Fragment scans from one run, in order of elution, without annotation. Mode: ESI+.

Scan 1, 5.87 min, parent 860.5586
# mz,RelativeIntensity
121.068,6
133.083,19
171.138,100
172.141,29
173.131,6
199.134,9
215.128,64
227.201,11
281.243,10
303.182,12
303.214,12
337.237,14
367.262,10
499.312,6
519.344,9
776.576,12
853.000,8
857.173,7
857.386,11
858.174,7
858.570,12
860.560,75

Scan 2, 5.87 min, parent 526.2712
# mz,RelativeIntensity
121.102,13
133.085,14
145.100,8
147.118,27
177.116,8
199.173,8
203.179,29
285.185,16
286.194,8
345.204,58
346.205,20
403.248,11
405.225,100
406.225,24
411.165,20
463.269,16
465.246,97
466.256,26
511.378,11
523.289,39
524.291,31
526.270,90

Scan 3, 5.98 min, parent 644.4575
# mz,RelativeIntensity
87.042,7
89.059,15
133.086,23
177.112,19
203.142,6
213.186,100
297.238,5
298.247,12
521.277,5
525.308,6
561.398,7
581.290,8
582.292,5
597.902,6
627.436,22
628.443,8
640.743,5
641.312,31
641.467,6
642.320,19
642.463,6
644.458,79

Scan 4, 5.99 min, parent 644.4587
# mz,RelativeIntensity
82.070,6
87.041,6
89.059,20
133.084,15
168.104,5
177.114,21
213.184,100
214.190,15
227.199,5
281.252,9
285.217,6
297.254,5
298.253,7
423.197,7
585.331,5
625.442,5
627.439,12
641.314,19
641.466,8
642.316,7
642.482,10
644.457,46

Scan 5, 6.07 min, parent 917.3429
# mz,RelativeIntensity
87.044,3
145.101,4
149.024,17
193.050,15
199.150,5
208.126,3
209.132,3
227.206,3
235.148,4
341.067,4
385.093,8
386.099,5
423.288,4
577.136,100
578.137,36
579.137,10
617.329,3
677.973,3
789.984,6
825.555,4
857.413,4
913.537,3

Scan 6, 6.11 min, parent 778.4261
# mz,RelativeIntensity
87.045,77
133.087,82
133.104,49
145.103,91
177.111,74
185.132,57
197.132,64
213.161,56
281.227,71
339.264,51
341.249,56
401.271,56
481.299,70
483.269,50
541.319,48
603.310,56
701.367,67
721.383,49
722.376,70
723.359,54
776.453,100
778.425,98

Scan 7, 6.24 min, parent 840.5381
# mz,RelativeIntensity
89.060,2
133.086,3
177.113,1
227.201,8
228.205,6
229.206,3
639.359,2
836.587,6
837.505,5
837.586,3
838.006,4
838.512,3
840.537,100

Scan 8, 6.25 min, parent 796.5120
# mz,RelativeIntensity
89.059,2
133.086,2
177.113,2
227.201,7
228.205,5
229.209,2
595.332,3
792.559,5
793.480,3
793.560,2
793.981,2
796.512,100

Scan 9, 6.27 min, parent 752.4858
# mz,RelativeIntensity
89.059,2
133.086,2
177.112,1
227.201,5
228.204,4
229.207,1
551.303,3
748.530,2
749.456,1
749.536,2
752.486,100

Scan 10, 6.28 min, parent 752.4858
# mz,RelativeIntensity
89.060,2
133.086,2
227.202,6
228.205,4
229.208,2
551.306,3
748.537,2
749.538,2
752.487,100

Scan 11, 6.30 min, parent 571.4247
# mz,RelativeIntensity
89.059,4
133.086,4
227.201,100
228.205,16
553.395,14
554.399,4
571.425,8

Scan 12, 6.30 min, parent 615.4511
# mz,RelativeIntensity
89.059,5
133.086,5
227.201,100
228.205,16
597.421,16
598.424,5
615.451,17

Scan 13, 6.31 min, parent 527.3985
# mz,RelativeIntensity
133.086,3
227.201,100
228.205,14
509.369,13
510.373,4
527.399,5

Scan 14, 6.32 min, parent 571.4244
# mz,RelativeIntensity
89.059,3
133.086,4
227.201,100
228.205,16
553.395,19
554.398,5
571.424,11

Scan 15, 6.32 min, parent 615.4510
# mz,RelativeIntensity
89.059,4
133.086,5
227.201,100
228.205,15
597.421,13
598.426,4
615.451,13

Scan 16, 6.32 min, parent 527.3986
# mz,RelativeIntensity
133.086,3
227.201,100
228.205,15
509.369,15
510.372,4
527.399,5

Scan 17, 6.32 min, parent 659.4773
# mz,RelativeIntensity
89.059,5
133.086,6
227.201,100
228.205,16
641.446,9
642.452,3
659.478,16

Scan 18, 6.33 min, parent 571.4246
# mz,RelativeIntensity
89.059,4
133.086,4
227.201,100
228.204,15
553.395,20
554.398,6
571.425,13

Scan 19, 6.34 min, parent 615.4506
# mz,RelativeIntensity
89.059,4
133.086,5
227.201,100
228.205,16
597.421,12
598.425,4
615.451,13

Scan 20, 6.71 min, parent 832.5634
# mz,RelativeIntensity
87.043,19
89.061,5
131.069,4
133.087,14
149.132,3
161.137,4
175.149,3
199.148,3
219.124,5
227.202,100
228.204,14
457.332,4
469.331,4
525.283,3
829.520,7
830.518,7
830.581,5
832.557,47

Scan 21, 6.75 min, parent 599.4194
# mz,RelativeIntensity
89.060,6
133.086,6
227.201,100
228.204,17
255.233,10
596.893,3
599.419,16

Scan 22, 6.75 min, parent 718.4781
# mz,RelativeIntensity
87.042,7
89.058,27
131.085,8
133.086,30
157.102,10
171.114,6
177.111,17
221.140,9
227.202,19
283.243,6
291.233,8
343.258,6
419.226,5
461.325,6
641.388,5
643.370,9
663.367,7
715.470,6
715.951,8
716.445,8
716.956,6
718.481,100

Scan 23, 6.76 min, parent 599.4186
# mz,RelativeIntensity
89.060,4
133.085,3
227.201,100
228.204,12
255.234,6
599.416,14

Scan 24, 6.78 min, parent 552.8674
# mz,RelativeIntensity
89.058,6
133.087,7
227.201,100
228.204,13
255.232,41
256.237,5

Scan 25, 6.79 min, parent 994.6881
# mz,RelativeIntensity
89.059,11
133.087,9
177.111,5
255.232,100
256.236,18
994.689,39

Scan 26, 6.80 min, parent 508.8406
# mz,RelativeIntensity
89.059,10
133.086,10
177.114,3
211.206,4
227.201,63
228.204,7
255.232,100
256.235,17
497.849,3
508.838,5

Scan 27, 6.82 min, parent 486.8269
# mz,RelativeIntensity
89.059,8
95.085,3
133.085,10
177.112,5
211.207,4
255.233,100
256.237,13
478.816,4
485.276,4
485.311,6

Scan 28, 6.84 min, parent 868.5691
# mz,RelativeIntensity
89.058,1
133.085,2
255.233,10
256.236,8
257.239,3
639.358,2
864.618,8
865.624,3
866.613,1
868.570,100

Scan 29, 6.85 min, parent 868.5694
# mz,RelativeIntensity
89.059,1
255.232,10
256.236,8
257.240,3
639.360,2
864.612,5
865.621,3
868.570,100

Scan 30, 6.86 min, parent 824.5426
# mz,RelativeIntensity
255.233,7
256.236,6
257.239,3
595.330,2
820.589,5
821.594,2
824.544,100

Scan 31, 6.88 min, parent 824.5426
# mz,RelativeIntensity
255.232,8
256.236,6
257.237,2
595.331,2
820.592,5
821.596,2
824.543,100

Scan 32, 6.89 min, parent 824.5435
# mz,RelativeIntensity
89.060,1
255.233,9
256.235,6
257.239,2
595.325,1
820.593,5
821.589,2
824.543,100

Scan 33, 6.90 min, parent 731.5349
# mz,RelativeIntensity
89.059,5
133.086,6
255.233,100
256.236,18
713.505,10
714.508,4
731.535,29

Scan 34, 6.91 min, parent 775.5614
# mz,RelativeIntensity
89.059,5
133.086,7
255.233,100
256.236,18
757.529,5
775.561,20

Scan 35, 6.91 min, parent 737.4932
# mz,RelativeIntensity
735.487,100
737.493,10

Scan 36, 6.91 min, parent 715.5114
# mz,RelativeIntensity
89.059,5
133.086,7
177.112,4
255.232,100
256.236,18
713.505,13

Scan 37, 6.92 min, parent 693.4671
# mz,RelativeIntensity
691.461,100
693.468,11

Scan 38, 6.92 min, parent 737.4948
# mz,RelativeIntensity
735.487,100
737.494,11

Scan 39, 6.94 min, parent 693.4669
# mz,RelativeIntensity
691.461,100
693.467,10

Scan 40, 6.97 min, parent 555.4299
# mz,RelativeIntensity
255.233,100
256.236,17
537.400,14
538.403,4
555.430,6

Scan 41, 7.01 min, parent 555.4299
# mz,RelativeIntensity
89.059,3
133.086,3
255.232,100
256.236,17
537.400,17
538.403,5
555.430,8

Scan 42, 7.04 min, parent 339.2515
# mz,RelativeIntensity
135.118,8
137.129,6
146.103,6
165.125,8
190.125,9
237.154,8
277.256,7
291.072,6
296.330,6
299.064,6
337.157,5
337.255,6
339.249,100

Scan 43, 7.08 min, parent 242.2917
# mz,RelativeIntensity
85.102,81
163.028,56
200.127,100

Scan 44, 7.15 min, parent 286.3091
# mz,RelativeIntensity
85.111,100
97.101,58
107.088,56
161.007,56
199.130,72
201.118,50
227.197,60

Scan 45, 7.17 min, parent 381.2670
# mz,RelativeIntensity
81.069,15
115.101,8
127.149,7
133.099,10
146.063,9
149.132,6
157.061,6
161.084,10
211.156,10
214.759,7
269.138,6
279.266,7
285.190,9
291.222,13
316.239,9
321.241,17
329.199,8
330.284,8
335.098,8
363.259,8
381.263,100

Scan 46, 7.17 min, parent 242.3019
# mz,RelativeIntensity
85.106,91
125.024,76
140.144,100
163.027,73
227.929,85

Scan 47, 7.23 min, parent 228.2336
# mz,RelativeIntensity
202.874,8
205.986,5
211.195,9
228.235,100

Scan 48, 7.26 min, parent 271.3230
# mz,RelativeIntensity
107.085,37
142.079,65
151.143,67
168.097,65
206.078,51
231.140,67
253.280,73
269.233,100

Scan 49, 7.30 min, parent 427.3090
# mz,RelativeIntensity
80.053,74
83.083,50
121.108,100
140.143,61
143.070,63
157.147,78
163.144,46
177.110,50
212.118,63
225.179,52
273.262,80
345.186,52
353.306,57
365.273,52
425.194,54
425.277,57
425.354,72

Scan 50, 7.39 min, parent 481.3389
# mz,RelativeIntensity
87.042,3
89.059,22
133.085,26
155.097,3
177.112,12
239.237,3
283.264,100
284.267,21
479.335,7

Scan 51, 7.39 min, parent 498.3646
# mz,RelativeIntensity
89.059,8
133.086,7
177.114,4
188.104,4
239.237,4
283.264,100
284.269,19

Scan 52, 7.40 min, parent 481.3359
# mz,RelativeIntensity
89.059,21
133.086,22
177.111,13
221.139,4
239.236,4
283.264,100
284.266,19

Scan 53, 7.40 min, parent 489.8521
# mz,RelativeIntensity
85.101,5
89.060,14
133.087,14
171.140,3
177.111,7
221.140,4
239.240,4
283.262,100
284.268,25
488.295,5

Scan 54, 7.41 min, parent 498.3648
# mz,RelativeIntensity
89.059,10
133.085,9
239.238,6
283.264,100
284.269,22
492.326,4
492.834,3

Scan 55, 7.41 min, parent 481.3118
# mz,RelativeIntensity
89.059,14
133.085,24
177.114,9
221.141,3
239.236,4
283.263,100
284.267,23
481.308,78

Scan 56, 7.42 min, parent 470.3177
# mz,RelativeIntensity
83.084,3
85.102,3
89.059,8
133.085,11
144.077,3
239.242,7
283.263,100
284.267,19
285.267,4
470.314,6

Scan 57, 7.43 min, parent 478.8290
# mz,RelativeIntensity
89.060,14
133.085,17
177.113,6
221.138,5
239.233,5
283.264,100
284.267,19
470.319,5

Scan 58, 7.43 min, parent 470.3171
# mz,RelativeIntensity
89.060,14
95.084,4
133.084,8
177.112,9
239.237,11
283.264,100
284.266,17
470.312,5

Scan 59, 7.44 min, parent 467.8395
# mz,RelativeIntensity
89.060,6
133.087,13
177.114,8
239.236,7
283.264,100
284.267,14
351.200,4

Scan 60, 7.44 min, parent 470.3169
# mz,RelativeIntensity
89.059,8
95.086,3
133.086,10
166.090,4
177.111,8
239.238,7
283.264,100
284.268,18
351.205,5

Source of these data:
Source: Homo sapiens
Mass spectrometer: maXis
Study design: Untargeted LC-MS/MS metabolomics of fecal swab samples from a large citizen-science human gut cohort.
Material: feces
Extract: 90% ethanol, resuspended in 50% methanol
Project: AmericanGut3K dataset
Tags: Fecal
MassIVE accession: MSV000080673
